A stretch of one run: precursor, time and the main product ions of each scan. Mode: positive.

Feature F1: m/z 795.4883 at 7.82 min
strong (>30%): 795.487
weak (<5%): 577.299 669.339 523.287 455.226 177.089 509.310 709.419 791.544 670.349 793.568 469.238 129.053 774.505 456.225 563.364 177.112 710.419 793.470 415.233 495.292 383.171 201.108 465.381 775.516 723.431 157.124 430.245

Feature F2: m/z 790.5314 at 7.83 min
strong (>30%): 790.530 111.044 773.504 129.052 341.266 774.506 629.348
medium (5-30%): 701.447 415.232 215.126 755.485 101.058 429.251 557.297 669.340 201.109 702.450 756.494 342.272 555.383 377.189 455.223 541.372 469.306 559.386 630.353 197.115 788.602

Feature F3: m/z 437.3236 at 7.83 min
strong (>30%): 437.326 251.046
medium (5-30%): 435.314 273.028 311.273 271.166 279.169 177.116 102.047 107.080 171.122 325.251 423.722 435.217 328.201 377.177 98.982 137.097 173.156 249.179 283.195 326.123 385.325 417.784 152.056 270.153 324.287 377.312

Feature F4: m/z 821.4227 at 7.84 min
strong (>30%): 821.420
medium (5-30%): 617.291 599.281 177.090 618.296 105.032 600.284
weak (<5%): 578.304 345.131 178.095 477.251 495.259 601.286 577.295 399.175 527.222 681.264 111.043 201.111 255.158 305.076 579.305 183.100 377.195 423.201 129.053 441.206 123.043

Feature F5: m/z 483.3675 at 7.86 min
strong (>30%): 483.365
medium (5-30%): 227.127 481.372 481.343 189.111 462.111 141.115 480.395
weak (<5%): 201.151 228.135 435.371 171.101 235.135 95.088 147.116 183.122 142.119 198.101 345.137 353.195 123.081 199.137 304.155 339.187 111.119 211.112 239.239 308.184

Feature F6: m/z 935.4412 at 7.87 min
strong (>30%): 935.444
medium (5-30%): 191.105 177.090 932.484 546.231 706.352 119.045 931.767 510.370 813.398 933.716 192.112 392.224 799.413 181.118 111.050 335.237 426.370 753.654 93.071 123.048 156.081 112.047 300.288 424.213 932.704 107.035 175.132

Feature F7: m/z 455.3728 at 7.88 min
strong (>30%): 455.370
medium (5-30%): 361.328 439.200 440.199 327.076 175.011 213.074 323.257 239.234
weak (<5%): 281.245 453.323 453.258 105.067 146.043 149.138 111.115 115.075 125.095 179.061 296.223 345.248 142.131 413.179 441.352 169.125 177.158 231.194 303.192

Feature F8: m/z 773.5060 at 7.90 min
strong (>30%): 429.249 111.043 341.266 415.230 541.375 755.493 255.193
medium (5-30%): 629.349 555.380 430.245 355.282 215.125 515.314 327.251 337.099 365.134 542.371 101.059 302.201 687.429 179.106 630.359 756.494 702.464 416.233 643.352 773.512 401.225

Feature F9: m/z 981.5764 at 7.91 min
strong (>30%): 981.576
medium (5-30%): 641.320 978.643 977.634 909.522
weak (<5%): 695.386 101.058 201.110 455.220 909.572 129.051 855.441 537.361 696.404 910.520 709.405 764.459 525.271 979.689 441.206 614.403 183.106 550.340 763.457 655.323 856.531 979.609 549.339

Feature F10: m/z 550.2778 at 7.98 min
strong (>30%): 177.090
medium (5-30%): 201.112 377.193 105.033 401.216 178.094 328.187 111.043 273.167 123.043 328.685 129.054 202.114 378.197 228.133
weak (<5%): 473.275 255.157 327.196 402.224 529.263 128.085 428.736 429.236 183.099 179.094 428.243 329.190 175.069

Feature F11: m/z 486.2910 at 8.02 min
strong (>30%): 486.290
weak (<5%): 105.032 177.091 225.076

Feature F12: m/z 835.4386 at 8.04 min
strong (>30%): 835.436 485.287
medium (5-30%): 486.290 617.291 599.282 578.303 177.090 600.284 681.265 473.327 399.174 305.073
weak (<5%): 105.031 487.290 121.063 618.297 178.092 495.260 417.187 814.460 366.131 832.607 816.453 832.510 129.054 181.051 831.534 633.543

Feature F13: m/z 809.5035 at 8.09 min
strong (>30%): 809.501
medium (5-30%): 469.244 723.418 683.363 129.053
weak (<5%): 101.057 459.342 177.091 770.521 509.304 365.133 538.310 255.123 451.232 577.298 342.273 429.244 430.242 598.289 807.558 343.157 577.371 353.295 684.360 790.533 184.103 461.304 805.547

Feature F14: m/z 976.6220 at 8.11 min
strong (>30%): 976.619 341.267 201.111 111.044 273.167
medium (5-30%): 129.054 401.215 641.313 601.318 255.160 495.252 763.457 695.359 541.370 441.211 509.310 960.594 202.114 709.405 941.595 402.219 801.424 559.380 841.421 342.273 415.231 183.099 101.059

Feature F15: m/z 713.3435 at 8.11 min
strong (>30%): 713.337
medium (5-30%): 177.091 337.103 365.136 377.191 378.203 105.033 379.202 123.039 353.295 366.139 111.042 183.098
weak (<5%): 663.459 520.359 477.300 178.087 337.172 407.233 175.014 677.506 202.119 295.146 405.293 699.424 711.364 125.094 423.370

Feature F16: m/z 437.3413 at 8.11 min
strong (>30%): 437.339
medium (5-30%): 419.366 121.101 185.131 98.982 183.083 213.129 189.130 227.145 173.125 155.079
weak (<5%): 215.148 277.195 252.145 131.086 435.282 155.006 107.083 168.087 435.315 159.116 227.183 140.041 254.163 263.173 281.194 366.295 137.093

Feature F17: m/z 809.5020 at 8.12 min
strong (>30%): 809.502
weak (<5%): 469.237 509.309 806.558 683.364 537.308 111.042 451.331 485.280 807.476 789.532 723.435 579.378 349.268 807.565 805.563 129.053 337.113 135.116 437.322 491.273 301.199 447.321 577.372 441.214 293.207 471.252 306.100

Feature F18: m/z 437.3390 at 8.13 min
strong (>30%): 437.337
medium (5-30%): 119.085 133.098 155.012 419.329 107.084 149.096 399.250 121.102 156.022 149.131 225.128 154.133 203.175 295.176 105.035 226.165 285.243 117.071 317.194 98.982 173.135 175.153 213.132 220.115 435.323 159.114 203.138

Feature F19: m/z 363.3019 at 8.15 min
strong (>30%): 164.076 163.075 243.097
medium (5-30%): 105.033 149.021 223.141 142.166 263.031 158.015 121.027 177.163 179.018 341.233 141.161 166.085 226.147 106.034

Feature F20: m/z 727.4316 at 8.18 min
strong (>30%): 365.134
medium (5-30%): 366.137 141.163 363.300 223.144
weak (<5%): 453.245 471.252 337.103 454.255 142.169 451.226 483.371 121.099 472.264 245.137 227.126 139.111 541.410 147.120 228.139 709.478 404.314 649.414 657.480 139.076 241.158 283.115 298.145

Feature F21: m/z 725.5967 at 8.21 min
strong (>30%): 365.134
medium (5-30%): 141.163 223.145 363.301 366.138 364.305 539.392 224.145 227.129 722.318
weak (<5%): 365.307 367.141 472.257 177.086 471.257 453.252 399.177 363.212 418.227 377.194 521.379 643.533 163.075 725.590 193.085 691.462 181.126 485.393

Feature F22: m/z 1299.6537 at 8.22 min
strong (>30%): 177.090 377.195
medium (5-30%): 577.300 378.197 777.406 255.158 977.507 178.093 105.032 201.111 1299.650 578.301 183.100 401.218 778.407 383.206 979.511 111.042 978.521 1123.577 379.201
weak (<5%): 1177.616 1105.557 123.043 579.306 1124.569 1106.553 1178.616

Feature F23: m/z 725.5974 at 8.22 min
strong (>30%): 365.135
medium (5-30%): 366.138 141.163 223.144 363.300
weak (<5%): 364.304 725.594 367.139 722.323 643.515 224.147

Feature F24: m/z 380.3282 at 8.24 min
strong (>30%): 141.163
medium (5-30%): 223.143 363.304 142.165 149.021 241.154
weak (<5%): 273.119 97.099 159.121 341.200 135.109 97.002 121.029 131.000 158.102 150.022 227.054 105.033 121.098 156.984 215.178 241.195 364.310 173.148 335.328 378.228 85.096 289.277

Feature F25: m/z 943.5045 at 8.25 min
strong (>30%): 943.501
medium (5-30%): 199.168 177.090 545.233 567.311 940.546
weak (<5%): 599.283 939.551 378.200 105.033 377.193 178.091 799.386 577.300 821.458 745.335 201.108 622.365 621.361 111.039 183.099 423.194 200.171 580.357 941.493 578.307 768.410 421.250

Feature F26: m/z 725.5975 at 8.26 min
strong (>30%): 365.135 363.300 141.163
medium (5-30%): 223.144 366.138 364.303 367.141
weak (<5%): 163.075 469.243 642.517 722.314 142.166 241.152 227.125 721.309 177.089 725.593

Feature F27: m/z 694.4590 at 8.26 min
strong (>30%): 694.455
medium (5-30%): 337.105 227.127 125.093 415.232 692.482
weak (<5%): 285.204 437.212 483.361 219.069 417.237 691.427 681.481 149.060 691.500 215.164 155.070 211.094 171.102 539.445 177.086 107.086 195.143 249.142 283.252 331.226 121.093 175.103

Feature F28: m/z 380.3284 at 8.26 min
strong (>30%): 141.163 223.145
medium (5-30%): 142.167 363.302 149.023 241.156 224.149 378.301 152.101 175.129 361.331 364.294 133.097 143.171 191.191 99.115 159.079 266.181 155.107 195.123 319.184 327.805

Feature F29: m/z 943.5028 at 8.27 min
strong (>30%): 943.500
medium (5-30%): 940.558 199.166 177.091 821.464 822.479 941.575 939.531 941.763 545.235 105.032 940.760 599.273 255.155 546.229 799.381 399.183 622.374 941.675
weak (<5%): 765.688 112.077 250.210 111.048 369.269 571.416 603.365 138.086 298.077

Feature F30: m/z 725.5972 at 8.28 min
strong (>30%): 365.135
medium (5-30%): 363.300 366.137 223.145 141.162 364.303
weak (<5%): 163.074 142.169 343.152 224.145 725.599 367.138 722.317 483.371 691.476 105.031 377.191 723.326 241.153

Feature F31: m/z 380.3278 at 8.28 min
strong (>30%): 141.162 223.144
medium (5-30%): 363.301 225.143 364.302 207.105 224.148 133.088 127.077 142.164 237.182 241.148 99.112 145.097 377.223 85.098 171.106 217.111 310.278 364.209 203.178 245.070 150.026

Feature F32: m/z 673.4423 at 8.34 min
strong (>30%): 673.441
medium (5-30%): 313.159 393.125 395.271 205.087 273.168 111.040 295.145 261.120 175.009 483.297 137.132 297.094 193.022 233.079 396.268 201.112 533.289 401.213
weak (<5%): 353.160 283.252 535.431 670.513 595.418 671.434 177.088 213.114 412.370

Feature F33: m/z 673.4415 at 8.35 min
strong (>30%): 673.439
medium (5-30%): 273.169 111.044 297.092 313.161 393.128 201.114 283.259 312.327 314.163 670.503 213.108 129.056
weak (<5%): 671.380 671.431 401.273 653.471 383.209 637.467 295.149 401.215 428.240 205.083 141.113 175.014 177.088 207.101 261.124

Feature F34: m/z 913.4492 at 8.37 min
strong (>30%): 913.447 599.282
medium (5-30%): 177.090 617.295 600.284 577.304 111.042 255.158 105.031 477.319 115.072 196.992 378.208 123.042 495.260 773.271 183.098 578.301 469.155 451.144 911.677 225.149 892.475
weak (<5%): 178.097 608.807 95.085 377.198 430.155

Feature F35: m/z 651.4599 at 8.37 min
strong (>30%): 273.168
medium (5-30%): 633.447 274.170 634.451 493.290 337.101 101.059 377.184 153.031 111.042 561.395 494.289 275.170 649.406 177.088 292.154 309.274
weak (<5%): 378.205 562.394 635.460 648.444 649.512 308.184 183.119 361.172 511.296 259.157 261.103

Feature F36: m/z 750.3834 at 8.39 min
strong (>30%): 177.089 377.193
medium (5-30%): 201.111 401.216 589.304 577.296 178.092 505.239 378.196 105.033 273.167 402.219 428.737 473.271 428.237 589.813 228.136 311.293 578.308 106.037 309.275 523.256 383.201 729.378 328.184 111.041 602.323 748.518

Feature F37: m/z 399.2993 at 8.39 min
strong (>30%): 399.299
medium (5-30%): 104.971 131.086 259.141 201.162 349.242 361.357 95.088 135.970 162.132 125.059 196.124 235.168 149.129 361.304 111.113 221.190 315.808 241.201 245.120 397.288 397.384

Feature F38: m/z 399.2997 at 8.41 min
strong (>30%): 399.301
medium (5-30%): 245.125 259.143 201.116 396.377 173.062 267.158 361.244 397.342 123.983 135.118 177.087 236.986 299.252 128.074 287.201 135.044 167.145 246.138 307.797 109.137 295.248 322.224
weak (<5%): 383.328 384.329 255.157 397.290 397.382

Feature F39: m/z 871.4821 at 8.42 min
strong (>30%): 871.482
medium (5-30%): 177.090 560.392 869.624 435.358
weak (<5%): 749.440 869.544 561.394 545.238 528.359 868.532 327.251 477.321 868.641 546.231 201.109 178.090 495.292 599.278 745.326 862.636 328.253 377.199 867.523 695.395 750.451 513.315 745.377

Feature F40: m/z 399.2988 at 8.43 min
strong (>30%): 399.298
medium (5-30%): 245.126 397.326 397.371 259.141 360.753 109.099 139.148 80.960 255.159 273.151 121.062 225.212
weak (<5%): 119.087 261.254 205.195 385.333 187.144 207.168 246.129 249.186 300.164 323.285 396.371 183.103 213.090 243.262 397.295

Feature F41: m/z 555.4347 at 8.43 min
strong (>30%): 254.137 236.126 366.264
medium (5-30%): 255.141 190.121 163.109 252.118 181.121 162.127 208.130 107.048 121.100 367.264 237.133 145.096 257.102 368.276 105.069 107.083 369.227 314.153 553.409
weak (<5%): 264.129 498.349 173.112 197.080 256.142 296.148

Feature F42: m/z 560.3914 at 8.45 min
strong (>30%): 560.389
medium (5-30%): 369.228 523.397 557.348 239.090 285.214 112.083 517.345 129.052 215.086 276.120 243.057 441.327 173.146 181.118 255.136 273.167 279.155 179.074 256.147 323.288 558.475
weak (<5%): 107.080 151.075 275.104 324.292 344.251 371.231

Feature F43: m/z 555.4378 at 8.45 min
strong (>30%): 236.127 366.262 254.136
medium (5-30%): 367.266 553.373 252.124 208.133 426.281 538.408 162.125 255.142 265.180 237.132 163.110 190.124 92.048 146.107 227.156 178.126 227.205 238.134 309.173 421.331 539.407 153.088 177.092 180.142 272.111

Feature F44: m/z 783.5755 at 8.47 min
strong (>30%): 393.295 413.264
medium (5-30%): 394.298 414.267 395.304
weak (<5%): 415.273 377.317 301.141 391.283 481.099 779.498

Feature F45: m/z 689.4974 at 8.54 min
strong (>30%): 689.500
medium (5-30%): 687.455 177.091 377.194
weak (<5%): 355.284 313.162 335.220 105.031 141.115 391.209 111.041 278.215 555.386 393.130 365.134 633.488 677.418 232.187 669.529 133.097 668.529 686.560 153.024 187.161 188.114 300.260 342.307 493.395

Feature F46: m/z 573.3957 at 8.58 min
strong (>30%): 573.398 299.219
medium (5-30%): 538.416 365.141 571.409 202.122 295.225 277.221 199.091 107.045 122.053 370.209 185.148 131.081 177.092 263.238 401.221 191.062 237.145 450.293 143.111 191.098 235.245 239.053 295.115 338.243 371.262 413.383

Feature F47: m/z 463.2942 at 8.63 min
strong (>30%): 463.293
medium (5-30%): 323.138 337.159 447.413 175.009 195.121
weak (<5%): 324.135 448.404 98.989 282.251 225.164 109.106 177.012 177.089 338.148 339.150 157.154 283.024 461.361 325.139 354.307 445.364 461.449 196.994 321.219 355.146 460.407 461.306

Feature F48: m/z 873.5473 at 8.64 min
strong (>30%): 873.544 513.264 495.256
medium (5-30%): 423.198 424.202 175.014 441.307 201.110 514.273 430.373 871.532 429.371 496.258 461.222 241.102 593.230 733.386 273.171 575.207 301.154 265.079 193.019 425.213 515.268 533.379 441.203 853.577 111.044

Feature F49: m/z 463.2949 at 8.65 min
strong (>30%): 463.293
medium (5-30%): 447.407 195.118 448.405 323.137 337.153 133.084
weak (<5%): 449.408 129.054 338.156 461.218 354.302 155.094 196.126 341.328 167.176 305.287 387.365 107.068 125.061 169.195 196.994 201.113 209.118 303.168 155.181 171.132 261.257

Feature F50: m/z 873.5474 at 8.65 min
strong (>30%): 873.547 495.255
medium (5-30%): 513.265 423.197 273.171 175.014 733.386 201.111 496.262 593.234 515.277 514.267 834.557 430.368 379.205
weak (<5%): 734.398 241.097 111.044 424.192 315.169 441.307 473.273 474.283 461.228 129.054 531.374 202.115 429.367

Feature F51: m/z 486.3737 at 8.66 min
strong (>30%): 175.014
medium (5-30%): 315.168 301.155 441.313 176.013 442.307 193.021 177.018 95.082 302.152 316.167 333.166 454.374 466.369
weak (<5%): 318.190 131.081 215.123 284.900 329.185 441.419 467.357 138.095 141.106 142.107 143.093 148.118 177.086 177.111

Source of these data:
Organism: Homo sapiens
Mass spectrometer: maXis
Run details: material: skin swab
Title: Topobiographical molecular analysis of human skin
